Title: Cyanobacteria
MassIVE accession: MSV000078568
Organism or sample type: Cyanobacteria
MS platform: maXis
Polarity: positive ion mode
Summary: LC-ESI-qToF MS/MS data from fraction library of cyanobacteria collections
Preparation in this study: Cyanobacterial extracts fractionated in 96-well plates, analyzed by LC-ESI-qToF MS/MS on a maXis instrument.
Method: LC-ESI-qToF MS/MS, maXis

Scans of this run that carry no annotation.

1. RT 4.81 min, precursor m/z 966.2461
```
203.1460=465
226.9528=824
299.1432=465
309.2231=514
312.8966=494
325.0045=465
339.1906=456
369.2384=426
391.0786=407
429.2632=494
431.1777=407
451.2288=407
458.9509=485
472.2231=417
496.2585=582
499.1884=407
526.3273=795
527.2496=543
547.3140=417
559.2360=436
563.2291=504
609.3231=572
628.1575=446
677.3702=417
691.3012=426
715.4191=417
765.3301=562
815.4420=456
835.0386=436
866.3605=688
867.3540=475
868.3381=756
905.4247=572
930.4741=436
948.4304=999
950.4296=485
```

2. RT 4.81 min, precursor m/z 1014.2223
```
346.0613=206
384.1188=159
416.1468=202
454.0161=149
466.1924=260
467.1934=181
498.2245=222
499.2314=208
516.2310=749
517.2273=190
518.2277=168
524.0929=138
574.1564=174
606.1772=206
717.3343=147
718.3400=174
719.3375=154
735.3408=999
736.3459=526
737.3400=276
745.2771=138
810.3300=145
843.2882=165
845.2828=149
865.2933=154
882.3215=134
906.4631=156
907.4741=143
917.4663=174
965.3801=143
978.3926=217
993.4316=163
996.4053=831
997.4136=566
998.3984=245
999.4065=179
```

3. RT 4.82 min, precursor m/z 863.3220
```
121.1019=60
185.0793=62
288.1664=75
297.1773=62
323.1957=199
372.1339=56
374.1201=58
381.2515=59
383.2191=787
384.2229=308
385.2312=93
402.2392=60
410.1035=107
425.1380=61
425.2570=66
430.2811=63
439.2684=67
440.0579=225
441.3010=74
442.0545=249
443.0608=76
443.2411=999
444.0862=438
444.2435=364
445.0865=80
445.2469=65
446.0849=369
448.0854=81
461.2504=89
462.0682=112
462.2567=176
467.1771=71
487.2207=114
514.2619=66
544.6914=65
636.1279=58
```

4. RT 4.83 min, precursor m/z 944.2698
```
120.0704=333
172.1347=281
359.1582=474
377.1683=401
379.1637=255
391.1855=500
391.2388=890
395.2135=276
401.2281=427
414.2285=271
421.1468=380
439.1547=255
443.2535=307
471.1878=276
476.1841=359
508.2038=526
522.3076=265
525.3273=302
526.2235=656
531.2212=271
601.7911=271
612.1801=302
690.3171=302
707.3289=775
725.3337=364
757.2663=338
794.3213=369
795.3290=286
826.3696=505
827.3501=359
876.4040=369
882.4326=302
894.4053=271
908.4565=474
909.4319=390
926.4405=999
```

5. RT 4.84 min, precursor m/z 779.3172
```
149.1273=76
177.1629=82
205.1590=90
226.0841=76
226.1051=90
251.1755=80
277.1560=85
282.0575=90
285.1406=75
289.1751=134
337.1630=93
358.2035=76
359.2172=999
359.3441=105
360.2210=309
361.2298=82
363.2209=100
371.1565=87
373.0313=76
373.2005=82
375.1791=76
376.2437=80
383.2152=143
388.2461=83
404.2379=185
406.2600=148
423.1787=80
427.1013=76
442.0449=223
463.2323=80
478.0353=87
537.4427=102
550.6194=80
550.6661=76
599.7133=78
657.4858=141
```

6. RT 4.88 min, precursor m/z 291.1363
```
80.9710=333
91.0548=222
105.0689=228
107.0836=278
112.1124=294
137.0959=205
142.9782=250
144.1035=233
146.1172=233
158.1151=200
160.1312=999
175.1135=228
179.1684=278
195.0010=216
201.1343=327
211.0612=194
220.9403=211
225.1068=222
229.0712=239
235.0004=239
253.1886=194
255.2255=244
273.2215=194
275.2014=200
276.2028=244
289.1267=133
289.1521=250
289.2688=211
```

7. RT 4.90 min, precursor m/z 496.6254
```
100.0212=160
120.0666=517
140.0550=232
145.0448=156
154.1213=318
163.1473=390
174.1129=147
184.0950=164
202.1060=206
220.0155=140
220.1190=999
221.1180=278
263.1212=186
281.1303=318
288.1407=145
345.2068=202
353.1429=248
362.1491=515
362.6541=197
364.2158=140
403.1402=186
444.2109=202
462.2306=149
462.6998=677
463.7055=188
469.7007=219
471.7030=861
472.2013=331
472.7021=300
478.7116=309
480.7097=171
487.1161=175
487.7177=237
488.2179=272
488.7458=156
489.2210=145
```

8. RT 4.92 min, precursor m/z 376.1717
```
108.9824=323
116.1367=384
130.0881=423
135.1179=369
162.0091=323
164.1019=369
166.0837=715
171.1154=376
177.1736=300
189.1597=315
210.0275=315
222.1091=738
251.0936=346
261.1313=300
261.1796=300
291.1841=315
291.9797=307
292.1391=338
297.1879=492
298.8713=307
299.2017=568
300.0352=376
300.9114=323
301.2153=315
315.6942=376
316.2036=438
317.2094=330
321.2448=392
331.1537=315
331.2297=376
335.1693=999
343.1852=584
346.2334=953
347.2401=599
348.8386=315
360.2525=369
```

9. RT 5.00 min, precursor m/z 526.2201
```
96.0435=888
122.1027=925
136.0768=795
142.0756=777
159.1171=851
161.0988=777
187.0067=851
195.1709=907
220.9377=777
225.0804=777
228.1479=962
231.0094=999
249.9821=962
251.0940=981
267.1474=777
285.1797=888
297.0100=888
309.0439=795
318.0114=795
322.0913=869
322.9740=777
381.2404=869
385.3000=851
390.2257=833
394.2023=795
416.7241=962
429.1899=814
447.2731=777
451.2975=833
456.1039=962
459.2586=999
469.3309=777
472.2065=907
491.6548=925
523.3110=851
526.2202=907
```

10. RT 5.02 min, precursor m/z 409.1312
```
101.0010=315
123.1142=281
134.0928=295
142.9380=268
144.1038=295
161.0610=315
186.0067=416
187.1510=275
189.0889=288
193.0748=382
194.9986=281
198.0674=355
215.0965=349
219.1106=315
251.0405=288
251.1761=295
260.8071=281
272.1766=275
278.0917=335
341.1952=288
341.2320=328
352.2894=449
353.2987=302
354.0359=355
367.0833=308
367.8386=429
369.1030=362
369.1582=302
372.1375=999
374.1207=281
375.1405=281
392.2293=302
395.2659=275
407.0701=295
407.2400=549
407.2752=489
```

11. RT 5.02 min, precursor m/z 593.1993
```
120.0807=254
121.0836=51
133.0626=49
133.1017=52
134.0969=655
135.0981=96
136.0914=62
154.9329=49
205.1196=57
220.1353=108
229.9218=75
248.1242=109
276.0215=63
299.1299=66
319.1765=51
331.2303=73
338.1913=61
345.2020=58
347.2132=73
354.2419=53
357.1271=65
376.2446=54
383.2156=51
408.1082=71
409.1219=61
409.2124=999
410.2162=303
411.2171=72
481.0826=80
489.0726=54
519.8513=52
534.2006=66
550.6581=72
560.2728=56
565.2864=71
591.2585=75
```

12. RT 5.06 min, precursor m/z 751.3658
```
131.0455=102
131.0843=88
133.0947=98
137.0960=90
146.0548=108
177.1261=87
228.1177=90
261.0641=100
271.2350=98
299.2088=87
311.1287=96
319.2047=87
327.2301=391
329.2338=96
336.2506=98
344.1198=134
351.1136=130
369.2518=106
369.3034=114
376.2516=94
385.2290=126
387.2481=999
388.2550=484
388.3133=88
390.2628=92
395.1825=100
428.1761=102
434.2880=98
435.3004=88
443.2416=104
510.2268=92
526.2498=100
527.0353=92
595.3847=94
693.3750=108
733.2812=90
```

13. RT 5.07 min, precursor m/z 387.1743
```
127.1120=226
139.0296=191
145.1038=134
153.0409=120
153.0720=198
157.0401=467
157.1000=167
158.0569=125
166.9860=137
195.0755=141
195.1175=224
196.0592=125
214.0815=137
223.1126=200
256.0850=165
259.0876=813
260.0895=290
261.0840=257
290.1323=125
295.0650=245
298.0714=132
315.1943=123
318.1248=170
320.1302=125
325.0677=139
327.2273=999
329.2067=146
329.2298=125
344.1112=295
345.2314=134
351.1094=123
356.0915=174
361.6808=130
384.2206=139
385.0805=123
385.2331=309
```

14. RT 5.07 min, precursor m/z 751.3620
```
141.0289=40
141.0950=64
166.0846=42
187.1452=41
207.1763=49
221.1355=57
227.1896=39
250.0949=40
297.0986=42
297.1535=39
327.2283=166
328.2313=55
337.2580=70
359.2261=43
365.1292=46
365.2546=41
383.2122=41
385.2424=76
386.9181=47
387.2506=999
388.1324=50
388.2538=276
389.2610=76
390.2524=58
523.3087=41
529.0970=39
539.2661=58
578.9889=39
592.2367=40
653.0680=44
656.9387=41
702.2449=41
705.4205=41
729.7764=39
734.9409=44
748.3549=43
```

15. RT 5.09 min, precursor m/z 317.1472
```
76.9798=102
107.0857=161
115.0775=115
117.0693=104
118.0748=100
121.0996=104
123.1161=100
131.0854=196
139.0437=115
143.0894=125
148.0721=125
159.1106=188
167.0863=196
167.1069=96
168.1426=94
169.0936=108
180.9870=106
187.1098=175
196.1114=96
197.1327=96
205.1334=119
207.1344=96
209.1287=146
212.1410=113
215.1427=106
223.1495=194
231.1723=134
245.1539=246
254.0220=102
255.0825=106
273.1488=119
297.9396=100
299.2039=129
315.1899=277
315.2246=999
317.1512=117
```

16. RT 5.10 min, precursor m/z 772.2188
```
163.0315=85
199.1158=93
209.1344=87
237.1959=91
249.0920=85
249.1548=111
257.1143=97
259.1477=111
327.2299=343
340.1514=109
357.1498=105
371.1313=83
378.1879=127
387.2500=755
387.3449=87
388.2532=194
404.0728=208
405.0884=168
405.3462=91
407.2763=113
408.1078=999
408.1717=83
409.1100=95
410.1057=694
412.1070=121
413.2617=83
443.2369=87
444.2536=95
451.2498=93
545.7089=87
624.3327=95
631.2935=89
696.2750=87
724.4479=87
733.8301=127
769.4022=91
```

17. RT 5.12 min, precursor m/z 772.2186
```
125.0938=124
178.0783=104
182.1377=101
206.9304=131
219.1400=106
258.1496=110
281.1697=104
308.1524=117
309.1173=104
327.2269=182
341.2006=145
362.2418=117
372.1306=272
373.1302=168
383.2109=143
385.2218=101
387.2498=999
388.0649=110
388.2493=421
407.0916=106
407.2726=189
408.1104=718
408.1992=110
408.2845=113
409.1115=325
410.1060=711
411.1028=230
412.1017=246
412.1583=122
440.2513=108
443.2371=157
459.0752=127
474.2325=120
478.3018=120
754.3994=101
768.4127=106
```

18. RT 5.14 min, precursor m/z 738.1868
```
145.1067=446
172.8908=495
210.0744=438
241.1081=380
249.0879=396
258.1405=388
294.0992=405
303.1258=429
321.1443=413
354.1330=405
370.2229=405
375.2012=413
375.2518=462
376.2481=388
383.2215=611
387.2484=380
395.1597=429
396.7159=495
408.1046=999
410.1430=405
427.2470=413
429.2812=405
468.2029=421
492.2207=504
513.3344=421
549.7674=380
576.2601=446
582.2589=867
583.2725=413
584.2579=388
616.2958=380
623.2780=380
706.3115=438
716.8913=396
721.3134=487
723.3530=504
```

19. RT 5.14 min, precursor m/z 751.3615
```
93.0676=86
135.0767=76
145.1019=86
167.1049=79
179.0919=90
184.0742=88
184.0957=72
187.1268=71
201.0927=74
205.1284=90
235.0989=76
298.0163=81
304.8989=72
313.1018=76
327.2270=361
328.2363=90
363.2052=71
372.2184=97
386.0926=90
387.2505=999
388.0771=78
388.2508=411
389.2571=122
413.1697=81
434.2917=102
449.2162=86
456.2578=88
476.0335=74
490.4783=85
499.0789=95
506.1860=74
615.2440=74
644.0748=79
747.3228=88
747.7690=74
748.2588=91
```

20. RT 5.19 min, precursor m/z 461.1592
```
117.0374=324
139.0288=317
149.0938=380
167.0843=345
177.0285=345
177.1133=331
177.1609=317
188.0180=366
193.0198=823
197.0048=324
205.1569=338
258.1532=457
277.7039=394
281.0968=324
297.1819=570
299.0546=366
325.2156=612
338.2321=317
341.2050=563
357.1993=521
358.1984=309
376.9093=394
385.2323=605
389.2010=366
393.0934=309
395.2704=331
399.2180=485
400.2115=408
401.2233=626
402.2603=359
428.0497=999
430.0515=851
431.2841=359
445.2433=366
459.2333=788
459.2690=401
```

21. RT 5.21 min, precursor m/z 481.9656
```
107.0984=75
109.0991=75
120.0882=78
153.0985=102
165.1629=75
166.1675=78
175.0798=77
189.0891=87
189.1357=75
229.1231=82
240.0524=88
249.2498=88
267.1542=77
283.1658=73
297.8684=77
299.1784=87
340.1084=82
353.2603=188
362.1968=75
391.9341=92
394.0645=93
396.0620=88
397.2451=93
408.1088=148
409.1093=105
410.0975=73
419.2028=80
420.9153=85
421.1994=75
429.4465=78
439.1111=87
441.3082=82
444.0914=230
472.2359=78
476.2069=95
480.0650=999
```

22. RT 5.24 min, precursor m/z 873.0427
```
171.1004=40
184.1011=49
186.9798=46
254.0832=48
385.2323=63
410.1250=308
411.1303=119
411.2222=153
412.1273=322
412.2245=59
412.2802=43
413.1251=138
414.1324=112
415.1354=51
416.1440=53
434.2931=59
446.1032=999
447.0541=44
447.1025=221
447.2023=951
448.1012=941
448.2037=425
449.1072=202
449.1977=409
449.2736=44
450.1035=319
450.2030=74
451.1059=101
452.1073=67
452.2962=50
453.0971=51
454.1154=40
486.2827=40
539.3560=41
541.2478=49
814.4107=42
```

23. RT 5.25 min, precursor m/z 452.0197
```
92.0509=94
118.0860=82
124.0790=77
135.0490=80
167.0817=80
177.0127=94
201.0052=89
220.9322=79
234.0485=116
238.9992=77
243.1798=77
292.1896=125
293.1989=80
297.1958=99
310.1053=104
326.1833=79
377.0794=87
402.6956=99
411.1214=103
411.2182=127
412.1246=168
412.2296=132
413.1440=123
414.1274=222
415.1227=168
422.0251=111
423.1721=89
428.1483=84
432.2800=82
443.1631=86
448.0890=86
449.1024=241
449.1986=282
449.3131=86
450.1022=999
450.2003=486
```

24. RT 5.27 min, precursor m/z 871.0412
```
113.0589=29
166.0853=36
196.1066=29
218.1078=34
233.1472=28
272.0853=47
292.1890=65
313.3098=33
314.1734=41
401.2357=29
410.1250=329
411.1263=88
411.2216=106
412.1253=373
412.2309=43
413.1306=120
414.1385=68
433.0710=29
444.1040=35
445.2546=70
446.1037=719
446.2556=56
447.1031=204
447.2018=999
448.1047=884
448.2039=282
449.1036=214
449.1990=268
450.1024=280
450.1987=138
451.1026=61
451.1146=46
452.1046=59
540.8687=31
628.8735=38
816.4173=29
```

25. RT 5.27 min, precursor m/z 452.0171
```
95.0497=82
105.0714=77
135.0375=87
145.1068=80
152.0732=79
156.0648=87
165.0099=79
175.0062=82
181.0976=87
193.0166=316
195.0185=77
216.1519=75
227.0603=90
234.0473=130
236.0337=77
250.1810=79
267.0407=89
282.0922=73
286.0971=87
303.0048=102
320.9894=96
363.0290=89
375.2541=80
379.2507=137
387.0490=82
412.0422=109
412.1250=166
413.1199=227
414.1279=125
416.1262=109
422.0247=169
426.2140=75
449.1030=289
449.1996=915
450.1020=999
450.2018=490
```

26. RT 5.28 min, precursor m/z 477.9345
```
107.0860=49
116.0663=62
127.0290=64
145.0971=53
149.1352=44
160.1180=61
162.9965=43
225.1822=46
227.1455=43
259.1294=56
281.1068=44
309.1004=63
332.8408=43
335.1247=46
356.2152=50
370.7915=53
389.2345=45
392.1392=50
397.2352=52
407.7108=57
408.1085=73
408.1575=50
430.1765=53
440.0430=73
440.1143=45
441.0625=79
442.0618=82
442.6982=51
444.0854=129
446.0535=48
446.0842=108
448.0359=48
450.7189=46
458.6710=48
476.0334=999
476.0893=57
```

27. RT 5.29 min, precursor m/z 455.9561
```
121.0622=160
139.0328=288
140.0291=122
141.0695=116
152.0608=118
154.9901=116
156.0656=116
158.0498=120
166.0813=118
175.0311=170
177.0063=185
178.0786=120
193.0170=330
194.0252=249
195.0141=216
199.0042=133
229.0660=151
234.0434=999
236.0379=359
245.0764=116
299.0117=187
318.0545=114
329.0022=131
331.1330=126
339.1943=145
369.0188=158
399.2127=485
422.0236=512
423.0233=170
424.0197=657
425.0230=122
426.0164=398
426.0557=464
428.0527=300
453.1152=141
454.0471=344
```

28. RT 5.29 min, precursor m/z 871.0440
```
135.0482=41
196.0981=49
236.1252=37
280.1434=38
292.1944=77
301.1437=37
331.0570=37
361.1714=43
364.1577=43
384.2217=59
410.1275=473
411.1321=85
411.2238=80
412.1284=309
412.2302=39
413.1218=85
414.1269=94
414.1856=39
415.1920=37
443.2420=40
444.2405=74
446.1001=999
447.1044=179
447.2005=577
448.1029=848
448.2054=126
449.1065=212
449.1973=188
450.1097=383
451.1053=72
452.1106=61
478.0187=62
481.8911=37
489.2625=42
646.3190=43
729.3167=45
```

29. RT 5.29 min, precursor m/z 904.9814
```
372.1400=74
408.1089=119
410.1249=335
411.1250=139
412.1349=259
413.0483=63
414.1382=147
415.1337=86
440.0569=62
442.0477=150
444.0899=342
445.0900=130
446.0985=855
447.1023=273
447.1962=267
448.1051=999
448.2069=135
449.1040=234
449.1931=134
450.1103=439
450.1992=99
451.0989=136
452.1142=257
469.2239=68
476.0312=342
477.0291=79
478.0281=605
479.0324=171
480.0227=405
480.0630=475
481.0582=102
482.0610=733
483.0588=226
484.0567=245
486.0682=131
634.7604=64
```

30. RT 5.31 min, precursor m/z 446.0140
```
124.0729=77
138.9338=31
152.0715=35
185.1311=35
217.0964=52
238.1537=29
256.0184=34
272.1078=31
279.1016=31
292.1930=56
296.0199=33
299.8912=31
313.1762=30
322.0701=33
323.1894=32
361.6742=31
374.1445=29
383.2190=80
384.2153=49
401.9368=33
410.1254=999
410.2997=29
410.8116=29
411.1282=291
411.2291=33
411.2994=52
412.1236=638
412.3014=45
413.1255=91
414.1271=49
414.6997=35
419.4139=32
426.2419=33
443.2623=35
444.2390=40
444.3091=29
```

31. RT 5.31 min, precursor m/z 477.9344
```
107.0489=81
119.0632=77
134.0240=112
134.0862=74
165.1221=83
166.9838=74
177.1105=70
223.0816=76
223.1184=135
257.1500=92
261.1802=77
269.1325=72
270.9634=68
276.0514=77
388.1570=83
394.1551=72
403.1706=81
408.1124=144
408.1486=83
409.1382=92
410.1088=72
411.2744=70
435.2969=88
440.0548=144
440.3644=77
441.3004=72
442.0506=81
442.2415=81
442.8150=92
444.0840=168
445.1021=88
468.7279=111
476.0306=999
476.0984=77
476.2501=79
476.2935=118
```

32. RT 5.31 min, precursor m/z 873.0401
```
78.8879=15
292.1943=17
295.1783=18
308.8972=15
328.9202=15
383.2133=15
387.0639=18
388.1335=15
410.1258=312
411.1295=133
411.2209=23
412.1230=300
413.1258=63
414.1202=48
415.1251=20
443.2467=18
444.0894=16
446.1006=763
447.1047=214
447.2021=70
448.0993=999
448.2038=24
449.1027=308
449.2058=24
450.0995=313
450.1915=25
451.0988=75
451.2002=15
451.6584=19
452.0997=69
453.1099=18
480.0359=26
591.3766=16
652.2919=17
828.4175=15
859.5250=19
```

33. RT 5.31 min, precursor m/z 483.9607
```
154.0425=88
163.1463=84
179.1076=78
192.1414=65
201.1263=80
247.1617=65
276.8719=67
284.0839=67
308.1352=69
313.8061=90
336.8826=73
357.1508=82
372.1374=65
382.4189=69
408.1132=73
410.1106=67
423.0694=69
427.2794=95
429.2026=82
429.4417=65
444.0846=80
445.0783=63
446.0828=118
447.0808=56
448.0693=65
448.2251=77
453.1637=97
459.0542=82
466.1765=67
467.3158=77
474.1938=84
481.0375=159
481.2599=133
482.0595=999
482.2639=92
482.3976=65
```

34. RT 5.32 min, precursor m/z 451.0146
```
95.0476=46
135.0835=52
175.0067=47
181.1080=50
184.9931=53
201.1235=44
203.1294=46
209.0889=58
225.1223=45
234.0461=116
266.1986=45
267.1150=57
271.2189=58
293.1887=44
301.2091=56
321.0887=44
344.9846=51
352.1888=45
354.2046=50
374.1594=45
381.3068=47
386.0858=47
410.1259=140
411.1169=75
411.2259=81
412.1236=647
413.1269=175
414.1196=249
415.1234=71
422.0212=341
425.1882=49
428.1478=59
448.0984=999
449.1036=641
449.1934=89
449.2856=46
```

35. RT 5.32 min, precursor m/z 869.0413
```
99.0427=19
120.0860=18
155.1460=18
273.0244=22
330.1268=22
337.1786=31
351.9797=20
354.1822=19
371.3700=19
377.1580=18
407.1722=28
410.1252=423
411.1263=122
412.1239=216
413.1279=83
414.1229=22
439.2084=20
442.0735=66
442.3043=19
444.0767=28
445.0840=21
446.1003=999
447.1041=249
447.1929=30
448.0481=24
448.0988=781
448.1963=47
449.1028=175
450.0997=160
451.0938=43
470.1852=38
478.0490=19
503.1768=18
592.2626=20
852.4025=22
866.5012=22
```

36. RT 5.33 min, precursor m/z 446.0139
```
121.1154=28
160.0756=48
177.1015=25
191.1196=27
191.1856=25
192.1636=32
235.9967=29
273.1924=27
278.1385=29
295.1169=27
312.0075=25
317.1784=25
328.1882=30
372.1324=26
383.1473=25
383.2170=26
389.2323=28
394.2858=34
408.1116=47
409.1167=27
410.1252=999
410.2058=30
411.1327=155
411.2942=37
412.1239=386
412.3019=34
413.1207=63
414.1299=34
416.2738=26
418.1639=26
423.3317=28
427.2976=25
429.2977=27
443.2352=33
444.0750=175
444.2386=35
```

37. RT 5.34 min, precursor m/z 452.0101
```
95.0490=209
103.0566=137
125.0139=200
139.0301=139
143.0857=95
160.9955=116
165.0660=133
175.0053=221
177.0020=217
177.0417=107
177.0629=135
184.0093=114
191.0876=110
192.0320=181
192.0947=126
234.0450=367
235.0621=97
240.0185=110
241.1328=101
244.0774=105
247.0117=135
251.0723=105
253.1134=105
265.1414=103
317.9160=97
374.9106=97
378.1930=107
412.1229=289
414.1274=293
415.3202=105
422.0229=541
423.0190=150
424.0207=306
449.1039=209
449.1991=101
450.0993=999
```

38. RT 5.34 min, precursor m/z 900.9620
```
220.1253=44
226.9505=50
363.1557=48
390.2184=46
410.1231=282
411.1266=54
412.1239=224
427.2555=53
440.0570=103
441.0557=64
442.0704=50
443.0675=57
444.0773=143
445.0805=68
446.0993=531
447.1051=139
448.1003=561
448.1959=64
449.0986=142
450.0884=126
450.1466=47
452.1394=48
455.1997=46
476.0314=551
477.0348=237
478.0277=999
479.0336=164
479.9795=45
480.0253=311
481.0260=67
482.0284=48
482.0552=58
483.0585=63
526.3146=139
636.8175=46
884.4029=44
```

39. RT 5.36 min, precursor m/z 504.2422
```
56.9478=36
109.1012=36
119.0851=30
133.1111=29
135.1091=33
147.1153=45
161.1298=53
175.1103=35
183.1196=29
189.1247=119
190.1321=53
191.1087=32
198.0677=29
199.1475=29
203.1779=41
217.1944=51
232.1703=79
245.1894=44
246.0932=32
247.2371=36
260.1588=47
278.1619=33
280.1635=30
287.2189=30
288.2282=139
316.2271=217
317.2269=44
373.2533=43
374.2591=29
429.3097=999
429.7361=37
430.3136=267
431.3214=55
450.1826=29
476.1682=31
501.2750=34
```

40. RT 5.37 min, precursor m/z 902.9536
```
158.9618=46
184.0877=51
188.1436=48
251.1386=54
315.1970=56
339.2431=46
342.1710=52
350.1456=48
365.2029=57
372.1333=59
374.1374=56
406.0772=46
408.1106=91
410.1217=141
411.1191=53
412.1222=145
440.0533=66
442.0573=73
443.0490=141
444.0865=324
445.0861=132
446.0850=313
447.0920=118
448.0907=164
449.0833=54
450.0935=73
476.0311=325
477.0330=175
478.0298=999
479.0330=328
480.0240=646
481.0307=201
482.0258=133
482.0578=134
526.3243=100
832.9783=55
```
